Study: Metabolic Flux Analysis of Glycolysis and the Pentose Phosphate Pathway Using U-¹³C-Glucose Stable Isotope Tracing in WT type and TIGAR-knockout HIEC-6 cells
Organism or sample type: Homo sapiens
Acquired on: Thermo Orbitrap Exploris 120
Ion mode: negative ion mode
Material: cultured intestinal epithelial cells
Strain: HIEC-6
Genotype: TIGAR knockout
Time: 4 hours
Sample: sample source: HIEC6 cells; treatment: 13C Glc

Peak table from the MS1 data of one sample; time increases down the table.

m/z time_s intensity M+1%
338.9887 341 3.0e5 -
652.7558 341 2.4e5 -
634.7453 341 2.2e5 -
252.8617 341 2.0e5 -
706.8128 341 1.9e5 -
446.8200 341 1.8e6 -
201.0710 341 1.5e6 24
398.8862 341 1.3e6 -
348.8430 341 1.2e6 -
448.8154 341 7.3e5 -
180.8827 341 6.8e5 -
586.8543 341 6.5e5 -
260.9391 341 5.0e5 -
510.8592 341 3.2e5 -
684.8309 341 3.0e5 -
732.7221 341 2.4e5 -
782.8080 341 2.0e5 -
545.7947 341 1.9e5 -
220.9313 341 1.9e5 -
390.9003 342 1.6e6 -
728.7951 342 2.0e5 -
470.7974 342 2.0e5 -
258.8507 342 7.8e5 -
330.8794 342 4.0e5 -
199.8992 342 2.9e5 -
318.9199 342 2.9e5 -
237.9023 342 1.8e5 -
344.0055 342 5.4e5 -
250.8662 342 3.9e5 -
554.7790 342 2.8e5 -
513.8223 342 1.7e5 -
254.9133 343 9.4e5 -
168.9894 343 5.9e5 -
607.1515 343 2.1e5 -
466.9314 343 4.1e5 -
374.9109 343 2.7e5 -
608.8361 343 2.2e5 -
556.7866 343 2.0e5 -
174.9470 343 7.4e5 -
336.8875 343 7.0e5 -
92.0345 343 2.0e5 -
176.8899 343 1.1e6 -
96.9721 343 6.3e5 -
234.0287 343 5.5e5 -
366.9908 343 5.0e5 -
468.8019 343 4.0e5 -
169.9852 344 4.9e5 -
535.0373 344 4.8e5 -
232.0130 344 3.5e5 -
540.0539 344 3.3e5 -
156.9818 344 2.8e5 -
450.8382 344 1.7e5 -
130.0874 344 2.7e5 -
342.9932 344 7.2e5 -
567.7768 344 6.4e5 -
434.8642 344 6.2e5 -
138.9713 344 3.5e5 -
340.9776 344 1.9e5 -
601.7146 344 1.8e5 -
134.8947 344 8.4e5 -
152.9864 344 6.1e5 -
341.9988 344 3.0e5 -
388.0651 345 4.9e5 -
596.8825 345 2.1e5 -
290.0882 345 2.4e5 -
198.9833 345 2.1e5 -
613.1400 345 1.2e6 27
196.9019 345 9.7e5 -
616.1502 345 4.9e5 -
566.7789 345 4.1e5 -
532.8411 345 3.9e5 -
391.0752 345 3.1e5 -
622.1698 345 2.8e5 -
687.7356 345 2.0e5 -
196.9055 345 2.0e5 -
236.0444 346 2.8e5 -
589.7587 346 2.7e5 -
120.0316 346 2.4e5 -
630.8181 346 2.2e5 -
117.9287 346 2.9e5 -
597.8802 346 2.3e5 -
554.8231 346 2.0e5 -
134.8947 346 1.7e6 -
464.9678 346 3.6e5 -
378.8749 346 1.7e5 -
196.8901 347 4.8e5 -
247.0321 347 3.5e5 -
456.8462 347 2.0e5 -
276.8151 347 6.3e5 16
280.8081 347 3.2e5 -
402.9949 347 1.7e6 -
691.0267 347 1.2e6 9
444.9342 347 5.4e5 -
408.0118 347 3.9e5 -
567.0368 347 3.6e5 -
336.8281 347 3.1e5 -
299.8187 347 2.6e5 -
574.0682 347 2.6e5 -
99.9257 347 2.2e5 -
696.0434 347 2.1e5 -
